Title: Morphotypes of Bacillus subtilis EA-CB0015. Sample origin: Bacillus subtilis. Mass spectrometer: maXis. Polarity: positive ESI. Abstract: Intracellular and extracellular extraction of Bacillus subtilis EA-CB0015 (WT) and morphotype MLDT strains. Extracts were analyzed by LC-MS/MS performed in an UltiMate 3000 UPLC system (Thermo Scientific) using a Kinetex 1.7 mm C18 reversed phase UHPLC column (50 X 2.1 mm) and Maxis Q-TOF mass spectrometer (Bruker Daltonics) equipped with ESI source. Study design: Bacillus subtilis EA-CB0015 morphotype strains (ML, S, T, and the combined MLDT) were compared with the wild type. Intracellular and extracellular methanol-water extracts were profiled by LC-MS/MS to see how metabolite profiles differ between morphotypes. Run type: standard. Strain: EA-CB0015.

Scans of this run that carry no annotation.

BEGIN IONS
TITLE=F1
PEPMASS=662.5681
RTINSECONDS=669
140.149 5
197.079 4
215.030 7
268.132 6
323.146 4
381.296 7
395.392 6
396.391 6
551.299 5
591.507 4
592.505 7
660.513 5
660.574 5
662.569 100
END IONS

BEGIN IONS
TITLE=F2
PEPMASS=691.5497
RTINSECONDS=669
123.043 14
128.144 8
159.044 6
167.051 8
205.046 7
237.142 6
307.155 7
311.121 6
327.230 7
687.632 10
688.643 10
689.546 6
689.604 14
691.545 100
END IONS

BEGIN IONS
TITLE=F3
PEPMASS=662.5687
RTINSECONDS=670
145.092 5
156.175 5
179.054 5
191.026 5
266.283 7
267.118 6
299.117 5
335.173 5
451.245 5
504.528 6
574.836 5
659.578 5
660.572 11
662.562 100
END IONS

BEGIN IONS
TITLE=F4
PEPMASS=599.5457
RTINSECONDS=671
114.060 4
132.987 4
158.962 7
175.035 3
181.994 3
226.955 4
239.071 3
244.021 3
259.084 3
284.296 3
293.136 3
315.050 3
597.212 3
599.546 100
END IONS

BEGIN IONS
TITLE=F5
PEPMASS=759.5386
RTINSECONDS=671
195.006 14
295.113 5
301.212 6
321.129 6
329.243 14
429.096 6
476.383 5
584.506 5
691.547 100
692.553 41
693.537 12
693.585 8
694.569 6
757.670 5
END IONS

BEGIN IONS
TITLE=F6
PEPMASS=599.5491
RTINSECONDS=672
107.052 8
135.919 5
171.105 5
173.017 5
176.030 5
177.060 5
197.026 5
209.075 7
226.948 9
290.137 4
312.316 5
428.347 6
597.535 6
599.544 100
END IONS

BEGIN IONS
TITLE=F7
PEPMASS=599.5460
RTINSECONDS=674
137.062 7
158.967 14
174.954 8
215.027 7
217.081 8
217.198 7
226.951 9
256.263 12
284.271 8
336.166 8
395.150 8
518.947 8
597.521 7
599.550 100
END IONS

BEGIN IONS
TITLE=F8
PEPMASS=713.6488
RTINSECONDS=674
214.996 7
237.111 10
251.034 7
281.124 7
283.279 10
311.294 23
325.276 9
432.376 7
433.349 7
531.237 7
643.517 7
648.545 7
681.655 7
713.650 100
END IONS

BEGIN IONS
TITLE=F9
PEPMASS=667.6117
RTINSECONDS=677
134.069 6
138.068 6
179.068 6
216.026 6
225.083 6
226.946 8
304.258 6
312.304 6
386.344 7
483.087 6
599.537 7
663.554 10
664.477 12
667.608 100
END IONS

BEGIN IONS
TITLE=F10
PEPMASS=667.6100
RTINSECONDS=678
156.137 8
158.968 6
162.052 10
184.204 5
189.052 5
195.112 5
226.951 5
227.057 6
236.135 5
283.262 5
319.303 6
339.137 5
665.414 6
667.613 100
END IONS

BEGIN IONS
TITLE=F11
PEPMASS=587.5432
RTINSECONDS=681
175.037 5
193.078 5
223.101 5
267.119 7
273.122 5
287.095 5
296.115 5
296.257 6
311.297 6
511.254 5
515.210 5
521.081 5
547.245 5
587.545 100
END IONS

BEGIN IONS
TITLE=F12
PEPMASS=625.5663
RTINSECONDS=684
123.039 11
209.079 7
226.950 8
263.150 6
269.241 6
282.276 7
284.287 9
297.290 7
351.160 6
540.001 10
559.522 6
622.029 26
623.029 20
625.564 100
END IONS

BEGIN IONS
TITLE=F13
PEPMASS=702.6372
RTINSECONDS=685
137.133 8
140.979 8
205.043 7
226.951 9
247.230 7
299.125 7
323.102 8
341.187 8
367.133 7
544.501 47
545.505 14
699.611 7
700.627 17
702.632 100
END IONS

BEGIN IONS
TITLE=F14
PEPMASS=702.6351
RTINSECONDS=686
191.070 5
191.110 6
219.094 5
226.955 6
237.075 7
237.110 6
530.435 6
544.457 6
544.514 22
545.505 9
698.622 5
699.610 7
700.622 17
702.635 100
END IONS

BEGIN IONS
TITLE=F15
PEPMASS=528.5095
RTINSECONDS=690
124.086 4
186.990 4
187.035 4
211.094 4
266.306 6
353.156 4
437.389 4
469.387 4
480.514 20
481.510 15
482.510 7
528.507 100
END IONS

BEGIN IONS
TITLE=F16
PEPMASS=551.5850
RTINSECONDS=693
95.086 3
109.102 4
151.153 3
170.188 4
227.254 3
239.237 8
256.258 19
257.269 4
268.301 100
269.300 18
422.441 4
506.527 86
507.532 43
508.547 7
END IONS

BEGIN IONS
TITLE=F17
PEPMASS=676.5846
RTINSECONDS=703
115.969 4
253.101 9
275.134 6
295.147 5
347.016 5
384.307 6
412.336 4
528.528 9
610.325 5
612.504 5
642.543 5
673.579 5
674.474 5
676.582 100
END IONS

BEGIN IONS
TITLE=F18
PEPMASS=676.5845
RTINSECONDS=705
161.131 2
170.028 2
175.033 1
182.087 1
215.065 1
310.165 2
359.143 1
381.281 2
452.401 2
545.288 1
588.542 1
673.566 2
674.575 2
676.583 100
END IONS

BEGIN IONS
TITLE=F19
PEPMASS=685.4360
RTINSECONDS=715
120.987 8
130.156 8
176.032 9
197.075 15
258.157 7
283.263 7
296.274 7
339.333 7
351.119 9
355.128 7
381.196 11
619.527 18
620.513 10
685.437 100
END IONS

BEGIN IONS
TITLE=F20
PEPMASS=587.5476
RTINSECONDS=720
97.104 6
123.118 4
152.156 5
158.965 6
175.044 5
176.063 6
198.029 6
213.051 4
251.114 4
288.972 4
296.270 8
317.118 8
373.971 4
587.546 100
END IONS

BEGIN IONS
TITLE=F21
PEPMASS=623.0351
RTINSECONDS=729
289.943 13
291.937 12
309.949 15
331.953 19
393.966 13
413.976 26
415.973 27
455.984 21
475.998 36
477.990 38
540.004 94
558.018 26
559.007 12
623.032 100
END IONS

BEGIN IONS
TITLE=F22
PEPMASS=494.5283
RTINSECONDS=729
109.104 6
226.897 8
256.260 9
285.818 9
316.797 9
318.790 14
319.805 5
336.801 24
343.815 7
354.813 11
379.164 4
381.812 7
408.793 13
494.529 100
END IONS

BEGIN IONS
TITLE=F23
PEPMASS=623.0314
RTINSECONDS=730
269.938 9
287.943 9
289.947 9
331.958 14
351.959 14
393.971 35
413.973 15
415.965 15
455.989 16
475.984 21
477.984 50
540.008 93
558.018 43
623.030 100
END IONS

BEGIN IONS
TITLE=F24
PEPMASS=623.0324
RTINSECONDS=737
289.949 14
331.954 17
333.947 9
351.965 11
393.970 18
413.978 21
415.971 14
455.986 24
475.988 25
477.987 42
540.007 90
541.011 8
558.016 31
623.035 100
END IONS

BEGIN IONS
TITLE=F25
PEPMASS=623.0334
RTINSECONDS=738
289.942 8
331.951 17
351.958 9
393.971 27
413.976 13
415.967 14
455.987 16
457.982 9
475.992 20
477.989 34
540.006 93
541.007 13
558.017 30
623.032 100
END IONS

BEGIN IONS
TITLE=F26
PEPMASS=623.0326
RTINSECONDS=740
287.948 9
329.960 7
331.953 12
351.958 11
393.969 20
413.977 10
415.972 15
455.985 19
475.992 19
477.990 36
540.005 100
541.008 12
558.014 34
623.032 95
END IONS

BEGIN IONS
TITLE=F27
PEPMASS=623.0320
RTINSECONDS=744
289.941 11
331.953 15
351.958 9
393.970 28
395.969 7
413.974 17
415.972 16
455.986 21
475.995 30
477.988 48
540.005 100
541.008 16
558.018 37
623.030 88
END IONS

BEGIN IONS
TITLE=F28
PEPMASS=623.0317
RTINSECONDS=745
289.941 7
331.955 13
351.962 9
393.969 26
413.975 13
415.972 16
455.986 28
457.985 7
475.992 27
477.987 42
540.006 100
541.005 10
558.016 36
623.031 98
END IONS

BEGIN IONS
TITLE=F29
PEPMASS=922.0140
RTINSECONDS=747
214.156 5
254.020 5
376.170 4
504.206 5
581.181 4
622.025 12
623.039 7
642.712 4
694.984 5
715.162 7
790.006 8
922.008 100
END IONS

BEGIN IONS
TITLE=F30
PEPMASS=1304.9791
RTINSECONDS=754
582.018 8
602.024 7
622.027 4
637.942 4
663.954 4
681.958 17
683.950 27
685.946 10
701.963 100
702.967 16
703.961 47
704.972 7
711.960 16
713.955 6
END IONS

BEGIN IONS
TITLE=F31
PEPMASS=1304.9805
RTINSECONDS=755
582.018 13
602.024 7
681.954 10
683.951 35
684.958 5
685.955 11
686.962 4
701.962 100
702.968 13
703.962 43
704.965 7
711.958 17
713.958 8
724.985 4
END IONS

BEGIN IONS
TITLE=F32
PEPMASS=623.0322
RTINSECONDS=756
289.942 6
331.951 10
351.959 9
393.970 20
413.975 13
415.972 13
455.986 22
457.983 6
475.992 24
477.989 41
540.006 98
541.008 11
558.016 34
623.032 100
END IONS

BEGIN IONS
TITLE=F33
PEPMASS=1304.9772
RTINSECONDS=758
582.017 11
602.029 8
637.955 4
663.948 4
681.957 10
683.954 40
684.961 6
685.945 11
701.962 100
702.969 15
703.961 47
704.966 4
711.959 20
713.957 8
END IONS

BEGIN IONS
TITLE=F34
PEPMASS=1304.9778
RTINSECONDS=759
582.017 14
602.028 10
637.954 3
681.960 15
683.953 34
684.963 4
685.946 11
701.963 100
702.967 17
703.962 36
704.951 6
711.956 16
713.957 8
724.976 5
END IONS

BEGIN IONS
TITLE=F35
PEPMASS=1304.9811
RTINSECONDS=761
582.014 11
602.026 9
637.946 5
681.958 14
683.954 26
684.960 4
685.949 11
701.869 4
701.960 100
702.962 11
703.960 38
704.965 4
711.960 12
713.958 8
END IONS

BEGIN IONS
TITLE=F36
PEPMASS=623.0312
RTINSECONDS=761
289.943 6
331.954 14
351.958 9
393.969 23
413.976 15
415.973 14
455.986 21
457.981 8
475.994 24
477.989 45
540.006 100
541.010 12
558.017 34
623.032 87
END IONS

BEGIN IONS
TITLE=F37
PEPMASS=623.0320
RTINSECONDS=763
289.942 8
331.953 13
351.958 8
393.969 25
413.976 14
415.972 14
455.986 21
457.983 7
475.993 25
477.989 41
540.006 100
541.009 10
558.015 32
623.032 90
END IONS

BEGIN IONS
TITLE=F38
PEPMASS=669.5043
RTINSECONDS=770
229.074 4
286.877 4
393.969 4
394.825 3
539.999 13
565.025 4
567.301 4
602.020 12
621.916 4
622.032 100
623.040 13
624.020 5
625.023 5
628.985 4
END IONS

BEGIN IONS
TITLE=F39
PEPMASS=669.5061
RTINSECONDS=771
230.890 4
260.884 3
477.986 5
500.001 3
510.121 3
540.003 9
582.026 5
602.032 11
621.970 5
622.030 100
623.039 18
639.475 3
639.973 3
658.008 3
END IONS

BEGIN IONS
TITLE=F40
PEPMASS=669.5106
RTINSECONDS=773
209.974 3
375.844 3
419.695 3
477.997 6
518.008 4
522.585 4
522.675 5
524.244 3
540.000 15
602.017 15
622.031 100
623.048 15
638.988 3
648.991 4
END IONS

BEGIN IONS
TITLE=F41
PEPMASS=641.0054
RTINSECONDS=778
257.055 10
290.984 9
393.948 10
435.088 10
458.285 10
463.295 9
500.001 9
517.999 12
531.751 9
539.999 15
602.019 100
603.027 30
622.032 17
641.009 19
END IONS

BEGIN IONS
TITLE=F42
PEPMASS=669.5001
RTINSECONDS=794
267.940 6
288.986 6
395.968 10
396.747 6
415.844 5
477.990 10
540.005 22
558.033 5
582.030 7
602.027 16
621.855 5
622.033 100
623.033 19
653.935 5
END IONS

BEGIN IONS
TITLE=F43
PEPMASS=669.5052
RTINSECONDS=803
226.920 7
333.021 6
415.956 5
518.009 5
540.009 13
540.998 7
593.658 5
602.021 17
604.032 5
621.840 5
622.036 100
623.031 8
640.998 10
641.502 6
END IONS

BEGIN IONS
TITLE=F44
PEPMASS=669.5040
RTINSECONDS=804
124.053 6
289.961 6
331.956 11
393.971 8
455.991 8
456.970 6
457.971 17
477.978 6
540.009 25
602.034 19
603.018 8
621.541 6
622.032 100
623.028 20
END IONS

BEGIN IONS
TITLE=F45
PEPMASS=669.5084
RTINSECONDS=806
447.829 4
475.994 4
477.017 4
496.971 4
539.970 7
540.003 11
575.034 3
582.021 9
585.896 3
602.027 15
622.027 100
623.023 9
635.935 4
657.978 5
END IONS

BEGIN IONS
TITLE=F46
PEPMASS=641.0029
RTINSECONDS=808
268.926 10
309.072 9
393.974 8
476.012 10
502.001 10
518.002 10
539.999 12
541.999 11
582.012 13
602.026 100
603.028 14
END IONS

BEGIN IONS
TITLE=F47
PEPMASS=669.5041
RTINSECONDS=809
176.088 5
222.977 5
321.181 5
393.973 15
413.972 5
449.420 5
540.016 20
602.031 32
622.028 100
623.045 20
END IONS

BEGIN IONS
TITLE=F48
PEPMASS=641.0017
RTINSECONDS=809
287.951 3
379.463 4
413.265 4
446.182 4
456.010 4
484.909 4
498.760 4
540.015 7
562.007 3
563.004 6
601.899 5
602.021 100
603.029 4
604.023 5
END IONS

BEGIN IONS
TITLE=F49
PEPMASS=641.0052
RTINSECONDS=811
228.970 9
441.816 9
455.980 12
540.009 14
602.019 100
603.034 48
604.025 10
640.999 11
END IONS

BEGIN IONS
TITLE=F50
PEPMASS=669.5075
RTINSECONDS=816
101.060 6
357.801 6
475.993 6
477.986 14
483.727 7
540.005 20
541.012 8
602.023 25
609.472 6
622.032 100
622.992 8
623.031 16
641.004 9
645.626 7
END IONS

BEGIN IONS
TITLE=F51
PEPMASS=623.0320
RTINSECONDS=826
289.944 8
331.954 11
351.959 9
393.970 25
413.975 16
415.971 15
455.987 21
457.983 6
475.992 22
477.989 38
540.007 100
541.007 12
558.017 35
623.032 86
END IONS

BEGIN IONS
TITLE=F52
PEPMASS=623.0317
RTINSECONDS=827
289.941 8
331.953 12
351.959 10
393.970 24
413.976 14
415.974 15
455.988 21
457.982 7
475.993 23
477.989 41
540.006 100
541.008 12
558.016 34
623.032 90
END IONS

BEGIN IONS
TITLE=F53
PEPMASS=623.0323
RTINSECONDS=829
289.942 7
331.950 11
351.960 9
393.971 25
413.977 14
415.972 16
455.987 22
457.983 8
475.993 25
477.990 40
540.007 100
541.010 11
558.016 34
623.032 90
END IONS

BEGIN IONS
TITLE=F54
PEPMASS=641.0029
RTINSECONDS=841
289.016 5
309.982 5
415.976 5
523.839 4
540.005 4
582.015 9
601.961 8
602.026 100
603.027 10
604.033 8
END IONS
